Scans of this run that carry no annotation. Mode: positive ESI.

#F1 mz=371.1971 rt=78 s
59.062;100%
337.219;70%
351.240;59%
368.261;56%
354.263;27%
354.245;22%
368.384;22%
337.241;19%
368.297;14%
175.133;10%
309.234;10%
159.066;10%
150.030;9%
149.022;8%
215.135;7%
217.142;7%
233.169;6%
281.157;5%
151.024;5%
151.033;5%
173.131;4%
279.095;4%

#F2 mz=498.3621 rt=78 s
412.292;100%
395.262;86%
498.368;27%
337.218;25%
175.131;23%
371.205;21%
203.126;19%
351.243;17%
367.271;14%
87.045;13%
412.087;10%
354.256;9%
115.075;8%
368.268;7%
233.180;7%
481.336;6%
173.117;6%
59.056;6%
101.058;6%
376.309;5%
412.380;5%
371.163;5%
337.124;5%
231.161;5%
412.228;4%
368.253;4%
261.165;4%
368.292;4%

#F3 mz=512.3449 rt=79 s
498.333;100%
512.339;91%
412.296;52%
395.263;43%
337.219;18%
327.293;16%
498.380;13%
327.198;12%
367.272;10%
495.313;9%
203.124;8%
351.232;8%
368.264;7%
354.256;7%
101.060;7%
371.208;7%
217.145;6%
133.082;6%
351.248;6%
175.132;6%
221.137;5%
233.172;5%
177.119;5%
412.399;5%
494.290;4%

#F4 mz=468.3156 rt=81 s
468.322;100%
352.235;72%
343.174;23%
283.177;20%
302.143;12%
352.278;9%
173.115;8%
133.086;7%
203.130;7%
335.205;6%
343.210;6%
335.297;6%
175.133;6%
87.043;5%
233.172;5%
352.350;5%
352.323;5%
335.269;4%
163.077;4%
59.052;4%
335.217;4%
159.066;4%
279.091;4%
451.360;4%
177.110;4%
171.099;3%
353.261;3%
101.060;3%

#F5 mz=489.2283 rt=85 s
119.046;100%
429.254;79%
105.067;52%
59.061;37%
301.138;28%
111.053;23%
369.178;11%
345.012;10%

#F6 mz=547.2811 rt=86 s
489.226;100%
547.280;69%
59.062;26%
249.112;17%
506.341;15%
506.263;14%
369.166;10%
383.143;9%
489.316;6%
489.292;5%
506.393;5%

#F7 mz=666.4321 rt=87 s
666.430;100%
547.280;47%
184.072;35%
489.230;26%
506.351;9%
547.348;8%
547.404;8%
489.307;6%
369.173;5%
551.507;5%
547.322;4%
512.392;4%
506.245;4%
506.324;4%
506.269;4%
249.118;3%
369.158;2%
301.150;2%

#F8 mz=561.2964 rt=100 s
561.297;100%
503.261;32%
59.063;18%
503.331;9%
283.224;7%
503.390;4%
417.120;4%
503.365;3%
486.349;3%
502.971;3%
301.141;3%
543.333;2%
360.207;2%
421.233;2%
457.272;2%
249.110;2%
283.111;1%
459.136;1%

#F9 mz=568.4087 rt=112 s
510.356;100%
184.073;16%
568.409;11%
492.346;7%

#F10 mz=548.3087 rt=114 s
532.339;100%
473.266;87%
548.312;67%
489.240;10%
327.291;9%

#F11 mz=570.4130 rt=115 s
512.363;100%
548.311;48%
570.414;21%
511.361;16%
532.338;14%
473.265;11%
184.073;9%
489.238;8%
494.352;6%
185.076;4%

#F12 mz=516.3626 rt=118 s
513.365;100%
516.365;81%
457.291;30%
495.356;7%
184.074;4%

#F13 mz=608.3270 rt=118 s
608.325;100%
516.363;12%
548.299;10%
492.278;7%
457.292;5%
463.214;3%
513.365;3%
489.230;3%
433.203;2%
104.107;2%
451.216;1%
216.979;1%
198.967;1%
606.388;1%
549.251;1%
254.994;1%

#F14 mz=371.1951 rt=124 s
301.140;100%
59.063;91%
335.128;34%
366.252;33%
371.200;20%
366.270;18%
337.207;16%
335.244;16%
313.156;13%
279.097;9%
307.215;9%
337.224;9%
366.196;7%
129.056;6%
254.115;5%
355.069;4%

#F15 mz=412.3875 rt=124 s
149.023;100%
301.144;21%
391.282;18%
167.034;14%
395.270;14%
366.265;12%
59.052;11%
175.131;7%
87.044;6%
371.192;5%
117.092;5%
337.232;4%
59.064;4%
366.219;4%

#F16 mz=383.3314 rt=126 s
149.022;100%
383.329;99%
337.223;83%
301.143;78%
354.255;44%
175.132;32%
354.234;22%
337.246;13%
309.230;13%
203.125;12%
354.283;12%
309.174;12%
145.100;11%
354.341;11%
309.204;10%
59.062;9%
133.100;8%
181.051;8%
319.210;7%
309.298;7%
366.220;6%
309.291;4%

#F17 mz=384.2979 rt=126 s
367.268;100%
301.140;88%
337.221;65%
149.023;60%
59.052;57%
354.248;48%
175.130;39%
309.219;34%
384.299;30%
302.141;19%
233.173;16%
117.092;14%
354.265;13%
251.183;11%
193.147;7%
115.077;7%
159.110;7%
302.175;7%
173.118;6%
354.352;6%
143.091;5%
337.243;5%
232.963;5%
135.122;4%
366.248;4%
354.313;4%
191.060;4%
319.206;4%

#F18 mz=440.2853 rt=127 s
430.424;100%
367.272;15%
383.337;14%
396.258;10%
440.284;7%
301.139;6%
384.322;5%
298.342;4%
337.223;4%
384.348;4%

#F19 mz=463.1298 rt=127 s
430.427;100%
440.297;14%
383.332;14%
396.256;13%
367.268;10%
384.334;10%
440.324;7%
337.226;6%
440.268;5%
384.284;4%

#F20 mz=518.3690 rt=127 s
430.424;100%
159.064;43%
441.325;21%
500.385;16%
381.294;15%
483.362;14%
301.143;14%
367.268;14%
383.323;12%
440.273;12%
381.313;9%
396.259;8%
440.289;8%
175.133;6%
440.334;6%
440.316;6%
384.334;5%
355.095;5%
223.058;5%
265.249;5%
500.356;5%
225.037;5%
297.081;5%
463.317;4%
396.282;4%
384.316;4%

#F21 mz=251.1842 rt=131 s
235.171;100%
59.052;34%
149.021;32%
251.183;30%
179.108;23%
233.124;9%
221.120;7%
121.031;6%
149.059;6%
218.109;6%
117.087;5%
177.055;5%
221.089;4%
205.122;4%

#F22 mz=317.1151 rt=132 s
315.180;100%
317.117;48%
315.144;21%
292.987;19%
315.346;16%
274.970;12%
235.166;12%
293.163;11%
315.288;9%
315.237;8%
251.179;7%
237.111;6%
293.219;5%
169.049;5%
293.232;4%
149.032;4%
256.951;4%
250.979;4%

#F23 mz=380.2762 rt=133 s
102.128;100%
352.234;39%
380.273;19%
251.047;16%
175.135;9%
195.119;8%
307.207;8%
352.317;8%
363.314;6%
149.020;6%
289.193;6%
352.283;5%
203.129;5%
324.247;5%
115.074;4%
173.116;4%

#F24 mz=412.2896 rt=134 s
382.262;100%
412.288;66%
395.265;52%
352.238;24%
380.269;22%
175.133;20%
231.158;16%
59.062;13%
251.047;12%
203.127;12%
59.051;12%
173.118;9%
347.248;8%
87.045;7%
233.177;7%
335.211;7%
363.302;6%
365.247;6%
365.266;6%
382.382;6%
365.226;5%
382.350;5%
289.206;5%
352.331;5%
352.191;5%
376.318;4%
380.290;4%
117.090;4%

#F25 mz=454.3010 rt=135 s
425.311;100%
442.336;94%
454.296;74%
412.286;44%
395.264;31%
382.280;21%
382.243;20%
175.131;19%
233.175;10%
327.294;10%
442.255;9%
101.059;8%
413.271;7%
442.295;7%
217.142;6%
425.344;6%
159.066;4%

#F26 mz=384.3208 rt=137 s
301.143;100%
367.265;46%
366.255;24%
59.052;15%
302.143;13%
343.381;13%
326.264;10%
343.180;9%
327.079;8%
279.098;8%
59.063;7%
175.133;6%
308.255;6%
117.090;5%
233.164;4%

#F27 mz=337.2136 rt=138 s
59.062;100%
331.209;24%
302.147;24%
149.021;17%

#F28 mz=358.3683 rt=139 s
331.208;100%
302.141;96%
358.366;49%
337.214;46%
341.097;36%
149.022;34%
292.990;18%
302.169;10%
337.145;7%
209.076;6%
314.162;6%
150.030;5%
337.276;5%
152.060;5%
166.074;4%
340.368;4%
206.097;4%
302.309;4%
299.137;4%

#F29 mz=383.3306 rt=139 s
383.329;100%
358.368;70%
301.140;53%
359.208;52%
331.208;37%
302.144;37%
359.375;27%
337.214;15%
341.088;15%
292.998;9%
149.023;8%
292.978;8%
341.105;7%
342.089;7%
274.975;6%
302.306;6%
359.144;6%
313.194;4%
135.117;4%
279.100;4%
337.241;3%
301.210;3%
161.129;3%
314.141;3%

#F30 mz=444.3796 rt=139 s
386.398;100%
383.331;29%
301.140;12%
302.146;9%
358.362;6%
59.063;6%
359.202;5%

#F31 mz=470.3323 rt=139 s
386.399;100%
383.332;30%
470.331;16%
301.142;11%
444.375;8%
341.098;8%
359.199;7%
453.321;7%
292.996;6%
337.212;6%
453.301;6%
359.374;5%
383.237;5%
358.374;4%

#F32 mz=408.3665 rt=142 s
342.373;100%
371.205;30%
195.122;24%
354.248;20%
391.344;16%
149.023;14%
337.216;13%
337.232;9%
133.088;7%
250.176;7%
236.163;5%
371.167;5%

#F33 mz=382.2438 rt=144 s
273.167;100%
382.241;41%
324.203;35%
324.233;27%
231.160;23%
307.211;23%
115.074;23%
289.202;20%
59.052;17%
173.117;17%
87.046;15%
347.237;13%
175.131;13%
271.193;10%
365.212;9%
203.128;9%
307.181;9%
279.173;6%
101.062;6%
97.068;5%
365.251;5%
337.218;5%
57.035;4%
309.218;4%

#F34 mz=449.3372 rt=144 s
412.292;100%
395.264;67%
382.266;58%
59.063;35%
273.167;17%
412.174;16%
175.135;12%
203.127;10%
365.221;10%
412.394;9%
449.332;9%
324.233;7%
289.203;6%
307.203;6%
376.324;6%
367.263;6%
233.171;6%
382.315;5%
412.207;5%
382.158;4%
324.263;4%

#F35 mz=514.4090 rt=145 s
514.412;100%
412.289;91%
395.263;81%
452.392;55%
239.150;53%
435.366;43%
171.028;43%
382.278;43%
497.396;41%
449.341;37%
125.023;29%
382.238;28%
247.132;21%
227.089;20%
273.168;15%
449.379;14%
367.278;13%
412.182;11%
417.330;11%
382.318;11%
452.434;11%
181.082;10%
479.384;10%
163.074;10%
452.304;9%
324.227;9%
113.062;8%
199.099;7%

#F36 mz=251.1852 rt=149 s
149.022;100%
59.050;35%
251.184;24%
149.059;7%
175.021;7%
121.029;6%
195.014;5%
158.018;5%
177.038;4%

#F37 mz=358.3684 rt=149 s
358.368;100%
149.024;33%
251.184;29%
341.086;17%
292.982;14%
317.123;14%
341.102;12%
158.010;9%
274.978;9%
340.346;6%
175.131;6%
317.165;5%
340.366;5%
251.039;5%
205.168;4%
300.153;4%
195.052;4%
202.080;3%
256.954;3%
251.239;3%
251.127;3%
88.108;3%
209.140;3%
204.135;3%
200.052;3%
195.017;3%
182.132;2%
175.143;2%

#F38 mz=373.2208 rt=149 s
358.372;100%
341.099;20%
149.023;14%
251.178;13%
292.994;10%
317.116;8%
340.349;8%
317.183;8%
274.974;8%
292.982;5%

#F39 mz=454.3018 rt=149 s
358.368;100%
373.218;32%
454.308;22%
341.094;17%
292.980;14%
373.190;7%
101.061;7%
217.145;6%
251.174;6%
358.182;5%
149.023;5%
159.062;5%
274.975;5%
317.127;5%
340.345;4%

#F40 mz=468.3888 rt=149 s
358.369;100%
454.285;37%
373.227;35%
292.984;21%
454.314;21%
341.096;17%
251.180;11%
283.175;10%
358.294;9%
340.363;7%
373.177;7%
159.071;6%
133.087;6%
373.258;6%
87.042;5%
59.051;5%
101.059;5%
451.370;5%

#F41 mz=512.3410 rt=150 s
500.381;100%
483.356;45%
512.341;42%
358.365;31%
454.306;29%
468.310;26%
327.199;18%
373.220;15%
133.086;12%
175.130;11%
468.385;10%
233.169;9%
373.246;7%
283.179;6%
177.112;6%
251.188;5%
317.117;5%
101.060;5%
468.336;4%
468.360;4%

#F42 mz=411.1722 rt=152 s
342.373;100%
411.171;21%
301.141;13%
309.227;5%

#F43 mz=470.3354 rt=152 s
342.374;100%
411.173;66%
470.332;50%
453.305;22%
301.141;12%
411.289;7%
175.131;6%
247.130;4%
59.050;4%
233.178;4%
453.227;4%

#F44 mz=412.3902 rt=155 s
149.023;100%
391.286;24%
395.265;18%
167.032;13%
59.060;6%
279.161;6%
175.132;6%
337.223;5%
59.051;5%
87.045;5%

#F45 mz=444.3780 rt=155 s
413.267;100%
412.293;31%
395.263;30%
59.063;25%
391.286;16%
337.207;6%
412.173;6%
412.383;5%
149.024;5%
175.134;5%
203.127;4%
301.136;4%
396.264;4%

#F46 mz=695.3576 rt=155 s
413.273;100%
580.541;92%
695.365;64%
412.295;44%
395.266;32%
391.288;28%
59.062;27%
444.385;17%
444.338;14%
396.273;13%
413.389;12%
203.129;12%
412.378;11%
427.314;11%
337.215;10%
413.338;9%
279.154;7%
412.180;7%
444.246;7%
301.135;6%
413.314;5%
175.137;5%
233.175;5%
444.428;4%
444.290;4%

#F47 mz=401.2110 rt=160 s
401.214;100%
327.078;86%
310.229;25%
327.182;24%
59.062;15%
327.254;14%
233.035;13%
327.007;11%
250.999;9%
174.990;9%
251.049;8%
327.143;8%
88.113;7%
327.286;6%
312.295;5%
341.090;4%

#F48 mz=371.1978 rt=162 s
59.063;100%
335.125;81%
371.201;40%
335.242;11%
309.234;7%
309.125;5%
129.052;5%
149.020;5%

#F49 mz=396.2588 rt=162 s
381.292;100%
396.257;74%
335.127;34%
371.204;28%
101.060;20%
371.166;10%
217.139;9%
371.308;8%
381.202;7%
381.229;7%
351.234;7%
335.234;7%
252.049;6%
379.268;6%
131.073;5%
203.121;5%
245.121;5%
129.055;5%
173.112;5%
379.220;5%
379.237;4%
159.063;4%

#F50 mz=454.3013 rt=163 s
396.257;100%
454.302;79%
381.299;41%
335.124;19%
371.199;18%
101.058;12%
413.263;12%
217.143;10%
379.235;9%
159.102;8%
159.064;8%
275.179;7%
351.231;6%
381.263;5%
396.310;5%
371.304;5%
335.255;4%

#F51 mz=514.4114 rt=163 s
454.302;100%
396.263;65%
381.295;25%
335.125;23%
171.027;17%
413.270;14%
379.232;13%
454.353;12%
125.021;11%
227.088;10%
479.378;9%
497.390;9%
497.363;6%
371.218;6%
396.348;6%
247.138;5%
396.316;5%
113.057;5%
379.301;5%
371.171;5%
437.285;5%
177.117;4%
217.142;4%
396.219;4%
371.250;4%
133.084;4%
143.036;4%

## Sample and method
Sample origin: Mus musculus
Sample: method: QTOF positive mode; run type: standard; material: lipid standards
Project: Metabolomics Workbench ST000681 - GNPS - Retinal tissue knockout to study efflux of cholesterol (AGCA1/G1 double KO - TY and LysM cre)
